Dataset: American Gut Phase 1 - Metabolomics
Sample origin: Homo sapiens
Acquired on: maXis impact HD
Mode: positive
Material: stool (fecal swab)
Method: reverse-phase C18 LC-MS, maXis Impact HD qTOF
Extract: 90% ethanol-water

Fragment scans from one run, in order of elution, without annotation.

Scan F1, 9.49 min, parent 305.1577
80.9458	4
91.0525	3
104.0112	3
138.9047	5
168.0396	2
170.0309	2
171.0429	2
212.2370	3
219.1178	2
247.1198	2
258.1411	5
303.1438	2
303.2252	2
305.1546	100

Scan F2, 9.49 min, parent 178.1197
81.0574	6
91.0517	7
119.0453	23
120.0522	10
135.0810	7
137.0911	6
178.1214	100

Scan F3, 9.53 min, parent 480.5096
89.0564	6
101.0640	4
141.0173	6
148.0455	5
152.0010	5
184.8888	5
311.1349	6
312.1152	4
436.3442	5
441.1753	7
459.0573	5
478.2648	5
478.3191	5
480.5124	100

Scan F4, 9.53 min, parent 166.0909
80.9451	3
83.0606	5
123.0699	2
124.0854	100
125.0712	8
125.0881	12
148.0837	10
150.0671	2

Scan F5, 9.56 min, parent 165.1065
83.0587	8
84.0456	4
85.0408	3
95.0495	3
107.0596	5
124.0510	3
124.0854	100
125.0392	4
125.0694	8
125.0873	6
132.0674	2
147.0634	3
148.0854	8

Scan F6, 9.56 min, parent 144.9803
85.0360	3
103.0493	9
104.0457	19
121.9649	100
131.9612	44
144.9816	26

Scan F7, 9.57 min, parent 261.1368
90.9761	66
121.0691	45
126.0229	32
146.0228	45
148.0683	100
169.0745	34
174.0520	40
175.0638	85
176.0646	32
188.9487	49
189.0550	33
201.1384	36
202.0888	26
259.1769	32

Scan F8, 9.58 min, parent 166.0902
80.9475	3
84.0443	5
124.0852	100
125.0723	7
148.0876	4
149.0968	2

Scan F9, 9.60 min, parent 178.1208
95.0860	4
119.0314	5
119.0510	7
133.0739	3
136.0831	9
137.0978	6
151.0899	5
161.1084	5
162.0883	3
178.1220	100

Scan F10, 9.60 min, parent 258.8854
87.9764	13
90.9743	100
135.0068	14
147.0127	23
160.0353	15
174.0549	32
175.0606	59
188.0716	24
189.0784	21
201.1091	31
215.1387	15
242.1511	15
257.0789	14
257.1339	45

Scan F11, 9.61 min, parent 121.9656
83.0583	21
103.9556	20
105.0676	22
121.9659	100

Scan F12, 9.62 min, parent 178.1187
91.0583	7
112.0484	6
119.0476	30
122.0791	4
134.0900	4
135.0882	4
149.0821	11
151.0903	7
161.8227	5
163.0785	5
178.1210	100

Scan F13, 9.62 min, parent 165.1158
83.0592	28
84.0398	4
84.0619	5
107.0609	5
120.0777	6
123.0785	4
124.0852	100
125.0674	5
136.0863	5
137.0738	4
147.0887	5
148.0860	11
149.0734	5
165.1118	65

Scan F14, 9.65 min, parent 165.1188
81.0425	7
83.0583	4
121.0771	4
123.0918	10
124.0474	4
124.0850	100
125.0847	9
146.0810	3
148.0847	35

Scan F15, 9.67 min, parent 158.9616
90.9756	100
131.0621	5
135.9698	5

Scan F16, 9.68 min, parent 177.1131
107.9655	70
119.0507	100
121.0794	66
137.0714	45
138.1168	55
160.0830	47
161.0864	38

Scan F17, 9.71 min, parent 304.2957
91.0515	26
104.0051	11
113.0613	15
159.0414	10
168.0366	38
212.2381	25
228.0334	13
246.0765	12
263.1056	13
274.1414	17
277.0701	11
302.1198	10
302.1669	9
304.2991	100

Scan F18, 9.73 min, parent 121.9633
82.0632	28
121.9647	100

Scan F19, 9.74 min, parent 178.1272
96.0780	17
119.0487	100
121.0374	18
121.0599	18
136.0856	12
138.0781	21
151.0960	20

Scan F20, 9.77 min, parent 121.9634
116.9577	13
121.9642	100

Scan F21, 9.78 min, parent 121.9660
107.0579	8
121.9630	100

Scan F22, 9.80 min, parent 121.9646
105.9865	10
107.0553	11
121.9658	100

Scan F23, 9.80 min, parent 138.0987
96.0769	7
122.0818	5
138.1022	100

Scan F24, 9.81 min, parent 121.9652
80.0452	31
81.0711	22
83.0595	27
103.0646	41
121.9660	100

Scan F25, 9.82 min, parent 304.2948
91.0540	54
104.9989	19
106.0832	18
137.0352	21
151.0130	32
168.0283	12
169.0071	19
172.1058	22
190.0193	17
205.1133	14
212.2357	100
213.2431	19
288.1071	15
302.3034	19

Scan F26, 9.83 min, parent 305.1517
91.0506	35
104.0074	35
136.0635	27
147.0057	28
155.9614	35
168.0388	100
169.0390	27
170.0289	27
190.0209	41
212.2364	93
213.2380	27
228.1886	35
258.0113	38
287.1115	31

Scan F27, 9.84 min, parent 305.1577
80.9471	3
101.0702	5
104.9998	4
151.0075	3
162.0347	6
168.0382	5
170.0279	3
190.0111	4
212.1915	3
212.2305	10
226.9446	3
259.0841	4
303.1444	13
305.1555	100

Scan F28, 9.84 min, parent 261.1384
126.0285	28
132.0769	25
161.0715	21
172.0804	14
175.0624	100
176.0672	47
177.1079	30
188.0640	24
189.0887	22
220.8602	18

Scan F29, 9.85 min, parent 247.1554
83.0595	5
104.0073	3
124.0849	100
125.0828	3
147.0878	3
148.0835	7
165.1129	4
166.1116	3
189.1109	13
190.0170	4
190.0860	3
206.1020	3
206.1381	9
207.1241	3

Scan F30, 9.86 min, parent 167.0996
82.0232	3
83.0580	3
84.0643	2
109.0374	3
124.0855	100
125.0801	2
126.1036	4
127.1015	4
150.0856	3
151.0088	3
164.1446	5
167.0974	23
